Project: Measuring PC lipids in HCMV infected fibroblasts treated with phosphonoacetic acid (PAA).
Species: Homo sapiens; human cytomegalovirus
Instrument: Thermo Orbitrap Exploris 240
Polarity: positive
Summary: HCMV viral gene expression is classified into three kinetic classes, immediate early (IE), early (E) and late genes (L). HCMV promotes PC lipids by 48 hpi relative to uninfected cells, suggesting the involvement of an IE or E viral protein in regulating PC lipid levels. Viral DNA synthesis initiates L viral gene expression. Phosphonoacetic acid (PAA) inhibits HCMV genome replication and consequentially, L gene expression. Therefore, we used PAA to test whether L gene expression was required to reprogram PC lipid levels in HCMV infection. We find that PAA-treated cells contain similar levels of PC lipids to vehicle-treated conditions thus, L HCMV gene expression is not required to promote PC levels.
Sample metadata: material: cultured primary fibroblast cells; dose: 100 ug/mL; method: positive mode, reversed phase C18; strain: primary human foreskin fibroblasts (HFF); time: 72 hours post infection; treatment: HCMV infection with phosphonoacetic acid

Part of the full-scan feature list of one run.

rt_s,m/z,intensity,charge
972,467.494,9.1e4,-
972,800.595,7.5e4,-
972,362.926,7.2e4,-
972,468.389,7.0e4,-
973,871.647,2.0e5,1
973,862.647,7.7e4,-
973,540.447,6.6e4,-
975,221.117,7.3e4,-
975,496.420,6.5e4,-
976,251.164,6.6e4,-
977,778.589,1.0e5,-
977,300.072,6.2e4,-
978,575.175,1.0e5,-
978,438.379,8.1e4,-
978,210.185,6.7e4,-
979,592.457,6.7e4,-
979,482.020,6.6e4,-
980,239.225,1.6e5,-
980,217.107,7.7e4,-
980,213.204,6.9e4,-
980,733.452,6.2e4,-
981,699.256,9.7e4,-
981,306.290,9.5e4,-
981,520.436,7.4e4,-
981,691.405,7.0e4,-
983,610.624,7.0e4,-
983,804.603,6.7e4,-
984,574.446,8.9e4,-
985,821.190,7.9e4,-
986,304.229,8.1e4,-
986,738.549,7.5e4,-
986,760.821,6.3e4,-
987,560.496,6.3e4,-
987,467.493,6.2e4,-
987,238.167,6.1e4,-
988,225.209,2.1e5,-
988,496.420,6.1e4,-
990,712.486,6.2e4,-
991,862.647,6.9e4,-
992,512.415,8.5e4,-
992,540.447,6.2e4,-
993,238.103,1.0e5,-
993,488.872,8.0e4,-
993,230.211,6.6e4,-
993,561.160,6.3e4,-
994,312.326,8.7e4,-
994,685.435,7.5e4,-
994,531.462,7.3e4,-
994,556.442,6.8e4,-
994,707.491,6.4e4,-
995,453.478,8.2e4,-
995,779.557,7.2e4,-
995,815.585,6.6e4,-
996,625.238,7.4e4,-
997,546.415,1.8e5,1
997,444.405,9.7e4,-
997,702.863,7.1e4,-
997,592.457,6.4e4,-
998,558.451,8.9e4,-
998,738.549,8.7e4,-
998,468.389,8.2e4,-
998,298.211,6.5e4,-
998,677.390,6.5e4,-
998,422.327,6.4e4,-
998,210.185,8.2e4,-
998,482.021,7.0e4,-
999,468.005,8.5e4,-
999,266.223,7.3e4,-
1000,221.117,9.6e4,-
1000,223.180,9.1e4,-
1000,724.534,8.9e4,-
1000,680.703,6.6e4,-
1001,559.493,1.3e5,-
1001,369.352,6.5e4,-
1001,209.081,6.5e4,-
1002,447.347,8.7e4,-
1002,800.594,6.8e4,-
1003,687.202,7.3e4,-
1005,694.718,1.1e5,-
1005,533.403,8.0e4,-
1005,295.190,7.3e4,-
1006,780.568,6.3e4,-
1007,705.421,9.9e4,-
1007,467.383,8.0e4,-
1007,531.462,6.6e4,-
1007,526.171,6.2e4,-
1009,544.137,9.3e4,-
1009,907.260,7.5e4,-
1009,459.423,6.7e4,-
1009,230.211,6.5e4,-
1010,236.173,6.7e4,-
1011,614.483,8.1e4,-
1011,862.647,6.8e4,-
1012,217.107,6.9e4,-
1014,691.405,6.5e4,-
1015,625.237,8.5e4,-
1015,556.255,6.6e4,-
1015,582.862,6.1e4,-
1017,872.651,7.6e4,-
1017,210.185,7.5e4,-
1017,680.703,6.1e4,-
1018,545.439,7.8e4,-
1018,800.595,6.6e4,-
1019,210.205,3.1e5,-
1019,394.347,7.9e4,-
1019,562.281,7.3e4,-
1020,438.379,8.3e4,-
1020,685.435,6.6e4,-
1021,556.441,7.3e4,-
1021,468.389,6.7e4,-
1022,249.185,6.8e4,-
1023,431.238,8.1e4,-
1024,207.186,7.1e4,-
1024,473.439,6.4e4,-
1025,447.347,7.1e4,-
1025,531.462,6.2e4,-
1026,562.282,6.2e4,-
1026,640.662,6.3e4,-
1027,298.211,6.6e4,-
1027,251.164,6.1e4,-
1029,707.491,1.0e5,-
1029,578.441,7.6e4,-
1029,295.190,6.2e4,-
1030,590.433,2.3e5,1
1030,540.447,6.9e4,-
1031,862.648,1.0e5,-
1031,687.202,6.6e4,-
1032,871.647,1.6e5,1
1032,820.521,1.4e5,-
1032,907.260,9.7e4,-
1032,575.175,8.9e4,-
1032,452.393,6.8e4,-
1032,389.269,6.6e4,-
1033,596.608,9.2e4,-
1033,547.419,7.5e4,-
1034,238.103,1.0e5,-
1034,300.072,8.4e4,-
1034,422.326,8.3e4,-
1034,712.486,7.5e4,-
1035,800.595,7.9e4,-
1036,237.196,9.8e4,-
1036,593.597,9.5e4,-
1036,530.420,7.7e4,-
1036,574.446,7.5e4,-
1036,394.346,7.3e4,-
1036,498.244,6.2e4,-
1036,614.535,6.1e4,-
1037,303.225,3.9e5,1
1037,691.405,8.2e4,-
1038,906.259,9.4e4,-
1038,468.005,9.0e4,-
1038,520.436,8.0e4,-
1039,668.694,8.7e4,-
1039,467.382,8.4e4,-
1039,262.152,7.0e4,-
1039,562.281,6.7e4,-
1039,220.206,6.7e4,-
1039,700.253,6.1e4,-
1040,248.025,1.1e5,-
1040,592.457,8.1e4,-
1042,240.232,9.2e4,-
1042,862.647,6.1e4,-
1043,626.282,1.1e5,-
1044,210.185,6.4e4,-
1045,726.502,1.1e5,-
1045,423.326,1.1e5,-
1045,266.223,7.8e4,-
1045,224.201,7.2e4,-
1046,394.346,6.1e4,-
1047,546.452,1.3e5,-
1047,211.194,9.8e4,-
1047,820.521,9.2e4,-
1047,230.211,7.1e4,-
1048,206.190,1.2e5,-
1049,208.206,6.8e4,-
1050,614.483,9.1e4,-
1051,561.434,7.4e4,-
1051,251.164,7.2e4,-
1052,241.222,7.1e4,-
1052,473.440,6.6e4,-
1052,548.266,6.5e4,-
1052,699.256,1.0e5,-
1052,489.313,9.7e4,-
1052,719.436,9.0e4,-
1052,213.204,6.9e4,-
1052,612.182,6.8e4,-
1053,596.609,8.8e4,-
1053,468.389,8.1e4,-
1053,687.202,7.1e4,-
1054,562.282,8.2e4,-
1054,517.446,7.4e4,-
1054,438.379,7.3e4,-
1055,311.234,1.2e5,-
1055,520.435,7.3e4,-
1056,201.204,1.3e5,-
1056,210.185,6.8e4,-
1056,564.426,6.2e4,-
1057,562.402,1.1e5,-
1057,318.244,9.9e4,-
1058,540.447,8.7e4,-
1058,306.290,8.1e4,-
1059,610.624,8.8e4,-
1059,221.117,8.5e4,-
1059,207.186,7.4e4,-
1060,285.154,8.8e4,-
1064,526.431,1.3e5,-
1064,778.554,1.2e5,-
1064,691.405,7.0e4,-
1065,533.403,8.5e4,-
1065,804.605,6.9e4,-
1066,738.550,1.1e5,-
1066,724.534,1.0e5,-
1067,324.247,1.3e5,-
1067,300.072,8.9e4,-
1067,733.451,6.9e4,-
1068,576.417,2.5e5,-
1068,815.585,7.1e4,-
1069,871.648,2.1e5,-
1069,544.137,7.7e4,-
1071,352.898,7.1e4,-
1071,906.259,7.0e4,-
1072,489.313,9.1e4,-
1072,467.493,9.1e4,-
1073,312.326,1.0e5,-
1073,394.222,6.5e4,-
1074,800.595,6.7e4,-
1074,262.050,6.5e4,-
1076,240.232,8.2e4,-
1076,600.467,6.3e4,-
1077,820.521,1.3e5,-
1077,533.439,1.1e5,-
1077,262.152,7.9e4,-
1077,298.211,7.6e4,-
1077,236.173,7.2e4,-
1078,547.418,9.5e4,-
1078,221.117,7.8e4,-
1078,266.223,7.4e4,-
1078,209.081,6.7e4,-
1079,680.703,9.1e4,-
1079,467.383,8.2e4,-
1079,593.598,7.8e4,-
1080,306.290,6.9e4,-
1080,438.379,6.4e4,-
1081,216.196,9.1e4,-
1081,220.206,8.8e4,-
1082,217.107,6.9e4,-
1084,872.651,1.1e5,-
1085,862.647,1.5e5,1
1087,907.260,7.3e4,-
1088,712.486,7.4e4,-
1088,566.888,6.9e4,-
1089,213.204,6.8e4,-
1089,550.629,6.5e4,-
1092,266.223,8.6e4,-
1092,262.050,7.1e4,-
1092,520.436,6.6e4,-
1093,614.483,8.7e4,-
1096,251.164,7.6e4,-
1096,234.185,6.8e4,-
1096,215.220,6.4e4,-
1096,262.152,6.3e4,-
1097,512.415,1.1e5,-
1097,707.491,8.7e4,-
1097,217.107,6.6e4,-
1097,561.434,6.4e4,-
1098,610.624,7.6e4,-
1099,224.201,6.5e4,-
1100,448.342,6.9e4,-
1103,556.442,6.2e4,-
1104,550.259,6.2e4,-
1105,394.346,8.1e4,-
1105,240.232,7.1e4,-
1105,547.418,7.0e4,-
1105,423.326,1.3e5,-
1105,820.521,9.9e4,-
1106,712.486,8.4e4,-
1106,492.166,6.5e4,-
1106,612.182,6.1e4,-
1107,906.259,9.4e4,-
1107,422.327,7.9e4,-
1107,262.152,7.1e4,-
1108,872.650,7.0e4,-
1108,700.253,6.7e4,-
1109,566.888,7.8e4,-
1109,230.211,6.4e4,-
1111,558.452,9.6e4,-
1111,306.290,8.3e4,-
1111,687.202,8.1e4,-
1111,251.164,7.3e4,-
1111,561.434,6.5e4,-
1112,724.534,8.3e4,-
1112,468.389,6.6e4,-
1114,545.439,9.7e4,-
1114,296.222,7.2e4,-
1115,574.446,9.4e4,-
1115,533.403,6.7e4,-
1116,224.201,7.4e4,-
1118,227.206,6.1e4,-
1119,699.256,8.4e4,1
1119,207.186,7.9e4,-
1119,304.229,7.1e4,-
1120,496.420,8.8e4,-
1120,906.259,7.5e4,-
1121,467.382,6.7e4,-
1122,515.424,7.9e4,-
1123,862.647,8.9e4,-
1123,240.232,8.3e4,-
1123,234.185,7.4e4,-
1126,306.290,9.9e4,-
1128,200.201,6.2e5,-
1128,317.241,5.1e5,-
1128,578.441,6.4e4,-
1130,724.534,7.7e4,-
1130,210.185,6.6e4,-
1132,520.399,1.4e5,-
1132,815.585,7.5e4,-
1133,596.609,9.1e4,-
1133,533.403,8.0e4,-
1133,556.442,7.7e4,-
1133,230.211,6.8e4,-
1134,363.944,7.3e4,-
1134,707.491,7.3e4,-
1135,444.405,8.5e4,-
1135,658.510,6.8e4,-
1135,561.160,6.1e4,-
1137,467.494,9.5e4,-
1138,545.439,9.9e4,-
1138,352.898,7.7e4,-
1139,556.442,8.6e4,-
1139,691.405,8.1e4,-
1139,593.598,8.1e4,-
1139,562.281,6.9e4,-
1141,237.196,6.7e4,-
1143,310.231,5.0e5,-
1144,214.217,3.4e5,-
1144,438.379,1.1e5,-
1144,207.186,8.4e4,-
1144,241.222,6.1e4,-
1145,712.486,6.4e4,-
1146,687.203,6.5e4,-
1147,213.204,6.5e4,-
1149,680.704,9.4e4,-
1149,614.483,8.5e4,-
1149,489.313,7.3e4,-
1150,217.107,6.8e4,-
1151,510.052,9.4e4,-
1151,575.175,8.4e4,-
1151,468.389,7.8e4,-
1152,819.517,2.5e5,1
1154,220.206,6.7e4,-
1154,908.259,6.2e4,-
1156,762.219,7.6e4,-
1157,467.383,9.8e4,-
1157,520.436,8.6e4,-
1158,394.347,6.9e4,-
1158,561.434,1.0e5,-
1158,691.405,9.9e4,-
1158,453.478,9.0e4,-
1158,530.420,7.1e4,-
1159,558.452,9.0e4,-
1159,804.605,7.8e4,-
1159,584.473,7.1e4,-
1161,304.229,6.6e4,-
1162,521.772,7.7e4,-
1163,694.718,1.1e5,1
1163,680.702,7.1e4,-
1164,326.217,6.2e4,-
1165,422.326,9.5e4,-
1165,234.185,7.8e4,-
1165,444.405,6.8e4,-
1166,560.431,1.9e5,-
1166,252.207,7.6e4,-
1166,210.185,6.2e4,-
1167,544.138,1.0e5,-
1167,227.206,7.6e4,-
1168,210.071,6.8e4,-
1171,208.170,7.8e4,-
1171,362.926,7.2e4,-
1171,479.893,6.7e4,-
1172,458.420,1.6e5,-
1172,820.521,1.3e5,-
1172,241.222,6.3e4,-
1173,379.917,1.0e5,-
1173,533.403,6.3e4,-
1175,556.442,8.1e4,-
1176,289.210,2.3e5,-
1176,279.093,1.5e5,-
1176,862.647,8.8e4,-
1176,815.585,7.4e4,-
1176,262.152,6.3e4,-
1177,705.421,9.8e4,-
1177,614.483,7.1e4,-
1177,476.373,6.9e4,-
1180,300.072,7.4e4,-
1180,641.887,6.8e4,-
1180,266.223,6.7e4,-
1182,468.389,9.6e4,-
1182,238.102,8.1e4,-
1183,298.211,7.0e4,-
1184,207.186,8.7e4,-
